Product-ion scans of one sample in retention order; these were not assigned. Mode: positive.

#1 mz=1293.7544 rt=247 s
947.0308 / 135; 943.9824 / 999; 845.6315 / 139; 800.0089 / 222; 689.8029 / 195; 689.2698 / 176; 687.2126 / 139; 597.1050 / 154; 592.9201 / 192; 506.2361 / 139; 492.8778 / 154; 373.1885 / 736; 356.1717 / 184; 309.9431 / 139

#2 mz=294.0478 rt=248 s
250.0950 / 168; 249.0909 / 688; 229.0721 / 201; 220.0773 / 190; 219.0811 / 449; 203.0827 / 155; 201.0712 / 108; 193.0978 / 106; 192.0899 / 152; 191.0848 / 999; 190.0769 / 327; 189.0695 / 157; 178.0773 / 218; 165.0665 / 86

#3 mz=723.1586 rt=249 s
653.3616 / 389; 510.0003 / 452; 490.7505 / 293; 452.7602 / 404; 392.2079 / 404; 375.1954 / 325; 374.2190 / 420; 373.2481 / 317; 373.2015 / 999; 331.0951 / 301; 298.9009 / 309; 226.9366 / 325; 221.2254 / 516; 172.1139 / 301

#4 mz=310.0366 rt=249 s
279.9688 / 338; 276.0959 / 310; 247.0895 / 359; 235.0799 / 310; 219.0873 / 338; 217.0668 / 999; 205.0568 / 324; 192.0968 / 443; 191.0876 / 401; 189.0712 / 816; 178.0830 / 443; 166.9390 / 317; 147.0271 / 373; 113.1382 / 324

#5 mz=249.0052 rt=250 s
232.0562 / 309; 229.0854 / 236; 219.0726 / 291; 201.0734 / 281; 200.9831 / 345; 191.0803 / 409; 190.0791 / 999; 189.0635 / 354; 181.0659 / 281; 166.1223 / 372; 165.0670 / 436; 152.0528 / 327; 120.0423 / 500; 96.0582 / 372

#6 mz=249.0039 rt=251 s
236.1335 / 375; 230.0654 / 357; 219.0666 / 375; 203.0849 / 464; 192.0858 / 330; 191.0862 / 999; 190.0758 / 651; 181.0719 / 740; 178.0703 / 339; 165.0726 / 428; 142.1261 / 384; 134.9374 / 392; 124.0512 / 776; 111.0080 / 455

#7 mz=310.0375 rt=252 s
276.9020 / 340; 266.0809 / 453; 265.0845 / 713; 236.0786 / 533; 235.0746 / 519; 217.0656 / 553; 207.0820 / 999; 190.0664 / 353; 189.0744 / 340; 179.1134 / 360; 179.0839 / 679; 179.0495 / 340; 178.0820 / 500; 165.0671 / 326

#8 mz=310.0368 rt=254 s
265.0840 / 548; 237.2053 / 103; 236.0791 / 109; 235.0741 / 999; 219.0845 / 102; 217.0622 / 167; 207.0791 / 582; 195.0793 / 91; 191.0877 / 116; 189.0688 / 134; 188.8857 / 109; 179.0863 / 305; 178.0790 / 269; 104.8675 / 93

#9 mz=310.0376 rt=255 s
265.0873 / 633; 249.0959 / 611; 245.0767 / 599; 236.0852 / 633; 235.0742 / 500; 219.0844 / 566; 207.0780 / 999; 193.0579 / 599; 178.0799 / 799; 165.0670 / 555; 164.0381 / 488; 151.9079 / 533; 144.0712 / 577; 138.0649 / 500

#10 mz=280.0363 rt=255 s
250.0945 / 293; 249.0934 / 939; 233.0607 / 225; 219.0804 / 558; 203.0824 / 314; 202.0782 / 210; 201.0705 / 255; 192.0859 / 424; 191.0856 / 999; 190.0789 / 300; 189.0725 / 249; 179.0804 / 264; 178.0755 / 255; 143.8563 / 193

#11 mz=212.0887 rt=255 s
157.0880 / 999; 140.9635 / 548; 131.9258 / 365; 122.9446 / 398

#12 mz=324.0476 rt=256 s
301.8983 / 231; 280.1019 / 256; 250.0938 / 215; 249.0916 / 272; 234.0096 / 388; 221.0980 / 289; 219.0843 / 603; 207.0780 / 339; 205.9682 / 396; 203.0792 / 413; 202.0764 / 347; 191.2233 / 66; 191.0855 / 999; 172.1399 / 74

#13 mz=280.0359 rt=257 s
249.0901 / 774; 248.0925 / 186; 219.0814 / 482; 205.0608 / 197; 202.0772 / 205; 201.0675 / 205; 191.0869 / 999; 190.0752 / 316; 189.0727 / 280; 185.9292 / 186; 182.0687 / 205; 175.2007 / 182; 102.1077 / 209; 100.0746 / 190

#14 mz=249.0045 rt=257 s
232.0529 / 196; 219.0818 / 347; 203.0848 / 192; 202.0744 / 305; 201.0699 / 264; 200.0613 / 234; 191.0842 / 999; 190.0747 / 350; 189.0709 / 411; 181.0603 / 207; 178.0773 / 385; 174.9847 / 215; 165.0720 / 305; 97.9122 / 177

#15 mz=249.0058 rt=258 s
229.0710 / 100; 219.0796 / 347; 205.0643 / 170; 203.0819 / 122; 202.0747 / 346; 201.0684 / 354; 200.0603 / 221; 192.0911 / 151; 191.0851 / 999; 190.0769 / 702; 189.0690 / 818; 178.0788 / 355; 177.0704 / 149; 165.0690 / 420

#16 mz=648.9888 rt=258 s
375.0917 / 160; 374.0823 / 244; 358.0689 / 237; 357.0756 / 113; 356.1300 / 98; 356.0695 / 347; 294.1517 / 210; 293.1354 / 330; 292.1310 / 999; 278.0934 / 98; 249.0912 / 826; 247.0732 / 225; 219.0794 / 158; 133.9852 / 103

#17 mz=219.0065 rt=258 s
191.0823 / 478; 190.0788 / 539; 189.1043 / 270; 189.0712 / 999; 187.0545 / 257; 180.0548 / 349; 176.9543 / 362; 176.9251 / 270; 166.1529 / 110; 165.0925 / 306; 165.0696 / 245; 149.0951 / 233; 147.9769 / 221; 101.9489 / 270

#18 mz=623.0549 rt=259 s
363.1351 / 82; 295.1516 / 137; 294.1472 / 236; 293.7853 / 96; 268.9235 / 107; 264.9499 / 81; 262.1035 / 107; 251.8907 / 92; 250.0930 / 354; 249.0896 / 999; 248.0800 / 107; 219.0825 / 172; 184.1181 / 90; 131.0037 / 96

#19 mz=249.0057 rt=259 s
229.0773 / 124; 219.0818 / 216; 205.0627 / 137; 203.0828 / 282; 202.0803 / 245; 201.0711 / 141; 200.0608 / 101; 191.0849 / 999; 190.0779 / 654; 189.0701 / 543; 179.0931 / 90; 179.0775 / 102; 178.0778 / 263; 165.0713 / 142

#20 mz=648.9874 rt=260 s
376.0874 / 167; 374.1329 / 164; 374.0763 / 247; 365.1447 / 147; 358.0708 / 207; 357.0736 / 194; 356.0653 / 518; 294.1454 / 346; 293.1345 / 199; 292.1315 / 999; 262.1302 / 137; 254.2339 / 150; 247.0723 / 159; 184.9429 / 142

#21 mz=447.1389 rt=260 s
445.2869 / 725; 444.9719 / 607; 354.8920 / 450; 318.8857 / 470; 294.1576 / 588; 286.9789 / 490; 262.8647 / 999; 252.9187 / 725; 249.1284 / 529; 225.8645 / 725; 215.9439 / 862; 138.0018 / 627; 133.9820 / 450

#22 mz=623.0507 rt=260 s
506.3884 / 268; 490.9312 / 201; 445.8750 / 299; 295.1372 / 280; 294.1427 / 195; 274.8935 / 256; 250.1504 / 231; 250.0891 / 213; 249.0901 / 999; 247.0875 / 219; 231.0779 / 225; 219.0819 / 207; 216.0226 / 256; 156.9459 / 213

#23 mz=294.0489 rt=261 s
250.0952 / 77; 249.0918 / 542; 229.0763 / 70; 219.0810 / 468; 205.0635 / 51; 203.0854 / 78; 202.0773 / 109; 201.0701 / 83; 193.1000 / 56; 192.0890 / 127; 191.0863 / 999; 190.0776 / 263; 189.0704 / 117; 178.0779 / 102

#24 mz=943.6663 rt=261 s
819.3263 / 394; 803.2551 / 409; 749.0298 / 711; 707.7064 / 394; 645.6821 / 424; 511.7233 / 439; 492.8205 / 515; 486.8694 / 515; 480.9851 / 893; 470.8555 / 469; 415.2045 / 515; 385.8690 / 999; 293.8676 / 485; 234.1529 / 636

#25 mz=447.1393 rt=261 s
370.8795 / 693; 367.8309 / 632; 317.9872 / 713; 260.8872 / 999; 250.0214 / 693; 249.0956 / 918; 243.2017 / 734; 234.1073 / 612; 230.0776 / 897; 216.9070 / 713; 203.0028 / 652; 171.0346 / 755; 149.0637 / 734; 127.8859 / 897

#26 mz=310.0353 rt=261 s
252.0996 / 245; 249.0826 / 999; 229.0842 / 209; 221.0923 / 263; 221.0597 / 197; 219.0847 / 245; 202.0851 / 239; 192.0914 / 311; 191.0826 / 245; 190.0785 / 568; 178.0762 / 275; 167.9925 / 227; 165.0799 / 275; 106.9134 / 257

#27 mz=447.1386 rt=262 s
445.2781 / 571; 403.0987 / 606; 393.9723 / 357; 370.1320 / 874; 368.8771 / 589; 279.9752 / 410; 250.0872 / 428; 226.9244 / 713; 206.8102 / 89; 177.1397 / 517; 158.1925 / 464; 133.0574 / 731; 98.9747 / 999

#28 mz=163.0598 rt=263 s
159.0146 / 681; 128.0568 / 999; 102.9118 / 854; 101.9550 / 391

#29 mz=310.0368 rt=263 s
250.0933 / 617; 249.0918 / 744; 230.0774 / 120; 229.0779 / 126; 219.0788 / 335; 203.0879 / 256; 202.0696 / 133; 201.0618 / 144; 193.0965 / 219; 191.1204 / 154; 191.0849 / 999; 190.0823 / 205; 178.0765 / 147; 165.0679 / 147

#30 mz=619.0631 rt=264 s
423.0599 / 324; 412.9037 / 333; 410.8801 / 393; 385.9468 / 376; 289.1439 / 376; 286.8876 / 376; 250.9346 / 307; 250.0946 / 487; 249.0880 / 999; 229.0732 / 410; 219.0813 / 435; 206.9376 / 444; 195.0763 / 529; 174.9032 / 324

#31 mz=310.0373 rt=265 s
250.0909 / 392; 249.0912 / 906; 232.0857 / 696; 231.0788 / 323; 230.0732 / 264; 220.0849 / 367; 219.0773 / 759; 203.0861 / 338; 202.0766 / 401; 192.0903 / 255; 191.0844 / 999; 190.0737 / 362; 176.0606 / 279; 153.0655 / 255

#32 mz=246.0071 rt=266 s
244.0777 / 117; 230.0600 / 269; 220.0746 / 129; 218.0952 / 671; 217.0875 / 733; 216.0800 / 133; 203.0719 / 309; 202.0665 / 266; 189.0659 / 131; 179.0606 / 175; 178.0733 / 131; 177.0678 / 507; 176.0627 / 999; 151.0537 / 332

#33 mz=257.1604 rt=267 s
245.0987 / 579; 233.0882 / 719; 231.1022 / 739; 216.0841 / 999; 200.0981 / 679; 195.1265 / 919; 180.0710 / 579; 177.8744 / 779; 170.1014 / 799; 165.0722 / 500; 127.9691 / 979; 121.0979 / 739; 101.9490 / 799

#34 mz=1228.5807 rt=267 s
1001.9589 / 937; 984.0743 / 433; 983.9432 / 515; 751.1393 / 391; 429.1118 / 381; 339.0261 / 515; 338.0103 / 536; 329.0196 / 433; 328.9077 / 494; 327.0334 / 433; 326.0167 / 999; 302.9646 / 536; 224.8785 / 391; 208.1392 / 525

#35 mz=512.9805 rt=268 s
493.9788 / 300; 423.0111 / 308; 365.8981 / 308; 300.1478 / 263; 286.0915 / 368; 269.1360 / 338; 268.0712 / 999; 261.1605 / 278; 261.0994 / 300; 214.9154 / 360; 196.1370 / 270; 172.9348 / 346; 133.9821 / 278; 117.0692 / 353

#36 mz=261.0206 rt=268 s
245.0856 / 453; 244.0806 / 595; 232.1054 / 440; 231.1088 / 776; 230.9375 / 391; 230.1199 / 335; 221.9246 / 298; 217.0863 / 360; 216.0798 / 999; 189.0732 / 273; 187.0466 / 323; 185.0133 / 360; 165.0740 / 347; 152.1682 / 316

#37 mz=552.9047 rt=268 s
477.1428 / 120; 395.0123 / 118; 338.0201 / 182; 337.0247 / 300; 336.0179 / 318; 329.0253 / 229; 328.0193 / 471; 327.0263 / 175; 326.0231 / 999; 315.8578 / 124; 312.8161 / 113; 263.7561 / 109; 257.0215 / 120; 245.0841 / 222

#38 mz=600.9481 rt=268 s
488.4956 / 376; 457.8862 / 444; 374.0842 / 589; 359.0699 / 324; 358.0666 / 538; 357.0776 / 324; 356.0736 / 819; 292.1302 / 999; 257.0023 / 299; 248.0865 / 393; 215.8380 / 333; 210.2492 / 324; 184.8726 / 333; 133.0874 / 418

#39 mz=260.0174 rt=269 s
246.0870 / 471; 245.0838 / 780; 244.0674 / 577; 232.1113 / 788; 231.0992 / 625; 229.0765 / 455; 217.0880 / 763; 208.0700 / 430; 201.0054 / 496; 191.0827 / 617; 190.0721 / 593; 189.0709 / 747; 165.0709 / 999; 154.9871 / 503

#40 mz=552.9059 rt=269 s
551.1136 / 171; 452.0060 / 219; 337.0006 / 188; 336.0145 / 452; 328.0214 / 762; 327.0233 / 237; 326.0253 / 999; 308.0116 / 157; 307.0902 / 150; 290.8486 / 181; 245.0828 / 153; 241.9273 / 191; 196.0782 / 167; 155.1829 / 167

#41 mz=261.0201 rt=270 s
259.0897 / 521; 258.0818 / 478; 245.0846 / 999; 244.0727 / 923; 233.1166 / 565; 231.1047 / 554; 219.0770 / 489; 216.0784 / 467; 200.9236 / 489; 191.0896 / 532; 189.0684 / 760; 165.0728 / 576; 130.0283 / 608; 101.9469 / 804

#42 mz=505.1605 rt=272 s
473.2420 / 879; 472.4803 / 844; 436.5064 / 775; 394.1620 / 672; 374.3637 / 758; 373.6670 / 758; 320.1235 / 672; 316.8452 / 999; 314.1231 / 913; 290.8352 / 792; 279.1865 / 775; 244.9427 / 654; 233.0272 / 913; 116.9313 / 861

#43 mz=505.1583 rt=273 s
503.2713 / 626; 499.7012 / 999; 497.0265 / 522; 436.1656 / 790; 432.8549 / 626; 370.6837 / 582; 350.0529 / 656; 333.9911 / 656; 329.9912 / 626; 323.2256 / 567; 297.1381 / 537; 261.1147 / 567; 260.9256 / 626; 219.0371 / 731

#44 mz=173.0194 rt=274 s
138.9597 / 999; 135.9403 / 410; 101.4873 / 610

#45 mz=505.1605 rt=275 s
427.0732 / 562; 392.8909 / 546; 389.2227 / 687; 358.4252 / 640; 332.0663 / 999; 297.8900 / 687; 291.9361 / 609; 287.1306 / 671; 259.1285 / 578; 243.0247 / 703; 213.1711 / 671; 187.1255 / 687; 186.0842 / 593; 138.0229 / 624

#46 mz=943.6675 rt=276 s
940.6291 / 636; 807.3610 / 999; 704.0417 / 963; 700.9452 / 654; 675.9996 / 672; 627.6936 / 872; 549.9935 / 690; 536.7898 / 763; 483.7651 / 636; 466.3875 / 636; 390.8461 / 654; 250.1787 / 708; 135.0045 / 872; 124.0771 / 781

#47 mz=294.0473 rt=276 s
250.0906 / 272; 249.0948 / 999; 221.1011 / 285; 219.0779 / 322; 205.0610 / 168; 192.0914 / 414; 191.0854 / 692; 190.0766 / 237; 189.0646 / 215; 178.0804 / 386; 176.0605 / 155; 165.0680 / 161; 160.1184 / 149; 159.1099 / 168

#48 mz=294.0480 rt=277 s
250.0898 / 310; 249.0865 / 886; 221.0596 / 175; 220.0841 / 270; 219.0764 / 347; 200.0643 / 220; 191.0851 / 999; 190.0779 / 347; 187.8721 / 189; 178.0770 / 252; 170.9642 / 194; 170.9096 / 180; 160.0076 / 180; 102.9684 / 189

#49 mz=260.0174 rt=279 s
258.0897 / 800; 246.0900 / 160; 245.0817 / 405; 244.0801 / 217; 232.1153 / 490; 231.1043 / 999; 230.1010 / 253; 218.0964 / 204; 217.0869 / 315; 216.0798 / 421; 190.0748 / 217; 189.0701 / 191; 135.0462 / 168; 110.9795 / 155

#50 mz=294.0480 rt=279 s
250.1021 / 322; 249.0923 / 999; 220.0789 / 159; 219.0826 / 270; 206.0827 / 200; 202.0794 / 144; 192.0884 / 152; 191.0854 / 829; 190.9431 / 155; 190.0751 / 281; 180.8865 / 178; 177.1875 / 170; 160.1361 / 155; 99.8937 / 233

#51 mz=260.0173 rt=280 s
258.0954 / 653; 246.1007 / 399; 245.0808 / 876; 243.0622 / 330; 231.1018 / 937; 230.1030 / 346; 217.0814 / 999; 216.0842 / 584; 204.8532 / 469; 191.0889 / 607; 190.0693 / 423; 189.0691 / 369; 179.0789 / 346; 130.0830 / 338

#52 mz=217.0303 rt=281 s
187.0957 / 306; 135.9335 / 51; 134.9422 / 999

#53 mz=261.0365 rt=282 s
259.1007 / 837; 245.0943 / 635; 232.1231 / 797; 231.1023 / 716; 230.0910 / 999; 217.1094 / 581; 217.0841 / 945; 216.9511 / 594; 206.9638 / 608; 198.9428 / 594; 170.9515 / 513; 141.0582 / 567; 133.9430 / 500; 101.9491 / 594

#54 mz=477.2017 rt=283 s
368.8894 / 201; 363.3674 / 227; 312.9854 / 206; 294.9436 / 201; 288.9178 / 243; 264.1639 / 174; 251.1780 / 491; 250.1779 / 999; 240.2283 / 174; 230.9875 / 259; 202.0712 / 227; 151.0778 / 174; 135.0024 / 201; 121.0389 / 180

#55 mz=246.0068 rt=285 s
221.7468 / 518; 219.7597 / 493; 218.1017 / 518; 217.0874 / 544; 202.0625 / 582; 188.0633 / 531; 188.0333 / 506; 176.9307 / 430; 176.0593 / 999; 155.0493 / 531; 138.9599 / 443; 132.0791 / 860; 123.1213 / 784; 97.0615 / 430

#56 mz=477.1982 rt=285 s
466.2374 / 188; 393.2275 / 97; 370.8489 / 251; 343.9435 / 171; 320.3857 / 29; 271.1807 / 251; 252.1882 / 148; 251.1712 / 303; 250.1760 / 999; 250.0246 / 154; 220.9382 / 337; 205.9547 / 177; 154.1239 / 263

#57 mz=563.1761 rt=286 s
561.0686 / 687; 525.2869 / 707; 497.7012 / 978; 432.4658 / 624; 381.1914 / 873; 357.0924 / 915; 317.2067 / 832; 296.9735 / 645; 282.2043 / 707; 261.0928 / 624; 251.1919 / 999; 245.8969 / 999; 226.9455 / 666; 207.9467 / 645

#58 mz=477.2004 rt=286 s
475.3265 / 145; 373.1017 / 193; 311.1180 / 145; 305.9023 / 142; 298.0892 / 142; 284.1335 / 161; 277.2148 / 126; 264.8723 / 118; 251.1810 / 252; 250.1768 / 999; 217.1003 / 173; 183.9130 / 161; 159.1226 / 216; 121.9139 / 150

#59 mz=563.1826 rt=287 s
525.3644 / 999; 480.0728 / 869; 459.4161 / 782; 447.8185 / 956; 393.1472 / 847; 377.3193 / 934; 357.0999 / 891; 331.8015 / 912; 289.1339 / 869; 255.0405 / 977; 237.9107 / 825; 219.1461 / 825; 190.9179 / 891; 124.0172 / 869

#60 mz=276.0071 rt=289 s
258.0924 / 999; 231.0974 / 879; 230.0977 / 777; 228.0774 / 426; 227.0685 / 370; 203.0764 / 416; 202.0755 / 749; 201.0480 / 481; 156.9883 / 453; 155.9079 / 527; 144.1191 / 574; 116.9335 / 407; 99.9832 / 500; 98.0956 / 500

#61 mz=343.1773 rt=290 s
308.8473 / 100; 295.1892 / 105; 246.0904 / 111; 242.9129 / 117; 242.2310 / 117; 241.2354 / 199; 240.2318 / 999; 211.9987 / 102; 184.1668 / 128; 183.1764 / 191; 151.1484 / 117; 133.0069 / 105; 120.8592 / 125; 105.0285 / 94

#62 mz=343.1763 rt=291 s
287.0865 / 262; 282.1307 / 295; 256.1509 / 191; 240.2342 / 999; 222.0104 / 224; 211.0665 / 289; 199.1503 / 229; 193.9465 / 202; 186.0080 / 218; 183.1742 / 437; 125.9686 / 300; 109.0996 / 202; 104.0699 / 202; 97.9162 / 229

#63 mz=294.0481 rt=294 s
252.8931 / 261; 250.0997 / 238; 249.0892 / 670; 231.0777 / 261; 219.1578 / 420; 219.0812 / 488; 205.0608 / 244; 192.1242 / 295; 191.0857 / 999; 190.0791 / 409; 178.0733 / 255; 165.0720 / 295; 142.0738 / 255; 140.1022 / 227

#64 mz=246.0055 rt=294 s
231.0514 / 999; 219.1725 / 578; 218.0991 / 684; 216.0750 / 526; 216.0399 / 565; 202.0480 / 565; 177.0772 / 789; 177.0691 / 460; 177.0621 / 618; 173.9568 / 500; 163.1445 / 473; 151.0554 / 513; 150.0440 / 460; 110.0705 / 618

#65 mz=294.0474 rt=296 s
250.0968 / 276; 249.0904 / 544; 229.0887 / 328; 203.0736 / 336; 193.0994 / 253; 192.0968 / 253; 191.0832 / 999; 190.0793 / 365; 189.0713 / 261; 187.1826 / 291; 178.0708 / 328; 149.0393 / 320; 148.8960 / 380; 145.0836 / 350

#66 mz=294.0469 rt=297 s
249.0841 / 385; 247.1186 / 433; 234.9452 / 330; 231.0837 / 275; 230.0731 / 315; 229.0804 / 448; 219.1078 / 315; 219.0752 / 669; 201.0826 / 527; 193.1006 / 354; 192.0883 / 291; 191.0856 / 999; 140.0245 / 440; 100.8966 / 283

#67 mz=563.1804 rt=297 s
561.3616 / 999; 509.4156 / 360; 495.2929 / 287; 449.2430 / 319; 417.1976 / 287; 377.9999 / 295; 333.8128 / 278; 261.1217 / 270; 251.1679 / 344; 251.0891 / 360; 219.0901 / 262; 158.0823 / 287; 156.9433 / 336; 146.8942 / 262

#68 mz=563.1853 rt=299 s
561.3554 / 999; 543.8395 / 329; 433.8240 / 371; 400.0195 / 309; 353.8724 / 433; 334.9190 / 401; 316.8520 / 309; 291.9051 / 350; 284.8650 / 350; 282.9099 / 340; 268.9528 / 422; 266.1303 / 371; 226.9483 / 422; 156.9457 / 309

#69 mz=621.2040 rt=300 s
619.3437 / 693; 559.1323 / 693; 541.1093 / 857; 469.1850 / 673; 467.8237 / 734; 444.9882 / 816; 444.1321 / 816; 414.4499 / 714; 395.0237 / 877; 269.9133 / 653; 249.1061 / 999; 244.0277 / 877; 190.8105 / 999; 182.7999 / 673

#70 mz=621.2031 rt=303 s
600.5090 / 928; 539.5828 / 785; 532.2111 / 857; 487.3232 / 874; 455.1557 / 999; 438.1838 / 803; 429.2639 / 785; 425.4048 / 910; 395.8431 / 928; 336.2573 / 874; 213.1071 / 767; 199.1250 / 767; 189.0387 / 857; 179.1107 / 821

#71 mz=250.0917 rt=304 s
248.2431 / 356; 224.0970 / 425; 202.0764 / 465; 196.0612 / 999; 178.0779 / 504; 178.0521 / 495; 164.0100 / 406; 160.9025 / 524; 150.0591 / 406; 122.0546 / 406; 109.0497 / 386

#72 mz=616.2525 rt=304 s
592.8277 / 471; 547.9599 / 657; 527.1495 / 485; 515.9274 / 642; 510.8722 / 485; 443.0676 / 714; 365.1558 / 528; 250.1754 / 528; 243.1208 / 542; 234.8842 / 628; 207.9323 / 457; 174.8137 / 557; 155.1086 / 999; 107.9696 / 471

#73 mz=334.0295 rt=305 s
289.0694 / 38; 273.1100 / 314; 272.1060 / 999; 257.0856 / 71; 255.1021 / 180; 244.1050 / 43; 243.1114 / 35; 234.1678 / 42; 229.0837 / 67; 228.0813 / 151; 183.8239 / 47; 159.9722 / 47; 148.1004 / 42; 147.1404 / 39

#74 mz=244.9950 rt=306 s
228.0591 / 477; 218.1072 / 999; 212.0594 / 772; 202.0735 / 409; 186.1274 / 795; 177.0787 / 840; 172.8874 / 659; 165.9913 / 659; 149.9688 / 772; 141.0012 / 454; 125.0610 / 840; 120.0793 / 976

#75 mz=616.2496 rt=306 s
523.0765 / 865; 492.7712 / 769; 482.8719 / 960; 479.7673 / 596; 418.0720 / 654; 371.7808 / 654; 365.8976 / 538; 360.9236 / 846; 358.0669 / 577; 307.0867 / 711; 238.8908 / 942; 210.9422 / 923; 195.1235 / 807; 117.0927 / 999

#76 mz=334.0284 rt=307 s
273.1104 / 161; 272.1077 / 999; 271.1059 / 79; 270.0866 / 36; 256.1003 / 79; 253.0834 / 44; 252.9536 / 36; 244.1095 / 55; 243.1010 / 63; 242.0901 / 95; 229.0852 / 38; 228.0815 / 134; 152.0651 / 44; 145.9239 / 43

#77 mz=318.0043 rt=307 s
289.0868 / 87; 278.0806 / 131; 248.1023 / 108; 247.0921 / 402; 246.2312 / 100; 246.0916 / 999; 245.0847 / 91; 230.0988 / 166; 212.9272 / 110; 202.0597 / 114; 189.1457 / 91; 186.9051 / 120; 185.9051 / 91; 177.0722 / 180

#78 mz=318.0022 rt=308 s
290.0803 / 93; 247.0906 / 172; 246.0915 / 999; 231.0728 / 94; 219.0965 / 60; 218.0958 / 118; 217.0844 / 100; 213.1017 / 63; 198.1913 / 56; 191.0888 / 79; 189.8143 / 64; 137.0078 / 58; 135.9147 / 70; 109.9184 / 59

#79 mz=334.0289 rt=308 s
311.0237 / 191; 273.1176 / 311; 272.1042 / 999; 271.0990 / 153; 256.1037 / 201; 255.1084 / 186; 249.0910 / 196; 219.0847 / 220; 206.9152 / 191; 202.9605 / 258; 174.0780 / 153; 161.0998 / 229; 160.9584 / 282; 96.0427 / 229

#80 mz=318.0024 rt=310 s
290.0825 / 110; 285.1308 / 94; 247.0927 / 228; 246.0924 / 999; 245.0784 / 99; 242.9906 / 127; 232.9393 / 103; 217.0887 / 115; 210.1453 / 103; 195.0820 / 94; 182.0796 / 99; 177.0718 / 172; 162.9769 / 89; 145.8950 / 89

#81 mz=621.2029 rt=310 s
619.3958 / 965; 613.1487 / 559; 604.5546 / 847; 596.3320 / 999; 543.7010 / 711; 521.1443 / 711; 487.3393 / 711; 474.1260 / 609; 436.9642 / 660; 424.2195 / 762; 332.9264 / 593; 312.0948 / 728; 311.1446 / 711; 310.1464 / 779

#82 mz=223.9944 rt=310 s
212.9184 / 208; 196.0812 / 208; 195.0848 / 129; 168.0802 / 345; 167.0727 / 999; 166.0582 / 273; 162.1015 / 230; 156.9933 / 381; 153.0681 / 331; 152.0650 / 345; 141.0675 / 144; 120.0445 / 410; 115.0601 / 352; 105.0734 / 259

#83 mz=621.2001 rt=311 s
619.4044 / 788; 619.3951 / 888; 531.1691 / 500; 516.1624 / 511; 408.8693 / 555; 350.8800 / 489; 335.1960 / 555; 311.2056 / 466; 311.1599 / 544; 268.1408 / 455; 266.7054 / 489; 265.1184 / 999; 144.0138 / 455; 113.0598 / 755

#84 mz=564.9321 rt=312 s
563.3726 / 999; 559.1324 / 578; 436.9721 / 855; 409.2396 / 493; 401.9366 / 469; 388.2100 / 529; 370.8215 / 493; 349.2787 / 469; 299.7063 / 734; 272.0594 / 698; 257.9953 / 433; 246.1277 / 433; 241.9181 / 505; 235.1130 / 698

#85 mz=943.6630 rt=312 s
943.6583 / 844; 882.5157 / 655; 769.6941 / 672; 671.0507 / 878; 662.5245 / 655; 607.1112 / 689; 554.7924 / 965; 509.0249 / 723; 283.1378 / 672; 266.1597 / 999; 256.1700 / 689; 133.9865 / 758; 109.9703 / 689; 107.9680 / 689

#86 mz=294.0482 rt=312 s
249.0899 / 999; 232.0650 / 351; 231.0868 / 304; 229.0713 / 351; 220.0899 / 398; 219.1343 / 359; 219.0943 / 367; 201.0732 / 328; 193.0606 / 336; 191.0878 / 336; 190.0800 / 406; 189.0718 / 406; 166.0708 / 351; 99.9393 / 328

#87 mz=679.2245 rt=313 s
590.1750 / 829; 566.7398 / 660; 565.2531 / 603; 552.0814 / 716; 548.0483 / 584; 520.8123 / 622; 447.8268 / 660; 419.8605 / 678; 411.3320 / 885; 364.8667 / 697; 350.3024 / 904; 258.0945 / 584; 217.0474 / 999; 128.9548 / 848

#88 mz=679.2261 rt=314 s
668.8001 / 814; 648.7706 / 629; 622.4192 / 610; 619.0176 / 721; 524.8083 / 721; 504.8091 / 869; 443.4115 / 832; 428.8314 / 684; 394.8936 / 647; 384.1701 / 592; 278.8709 / 721; 250.1850 / 740; 230.1440 / 703; 158.9570 / 999

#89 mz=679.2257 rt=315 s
669.3252 / 711; 666.7120 / 762; 659.7310 / 779; 593.3758 / 728; 577.4656 / 846; 570.7891 / 728; 538.3956 / 694; 503.0305 / 982; 389.2463 / 694; 321.1715 / 677; 315.1719 / 711; 283.0811 / 711; 261.1766 / 999; 234.8905 / 728

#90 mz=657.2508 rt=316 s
616.0698 / 327; 595.0981 / 430; 593.7880 / 327; 568.0725 / 318; 526.1724 / 430; 497.1909 / 355; 496.8759 / 364; 344.9702 / 364; 309.0678 / 336; 285.1107 / 392; 259.1701 / 290; 175.1271 / 271; 171.9207 / 318; 117.0899 / 999

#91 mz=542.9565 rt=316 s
481.1635 / 484; 453.0947 / 431; 429.9985 / 431; 324.8619 / 452; 308.0365 / 599; 305.0467 / 589; 291.0643 / 999; 276.0364 / 452; 258.0435 / 610; 252.8617 / 431; 223.0497 / 473; 181.0766 / 547; 166.0504 / 547; 150.8917 / 431

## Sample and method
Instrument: maXis
Material: HETISINE
Extract: methanol
Method: Bruker maXis qTOF, C18, positive ESI, data-dependent MS/MS
Run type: standard
Project: Pretwick Phytochemical Library (NIH)
MassIVE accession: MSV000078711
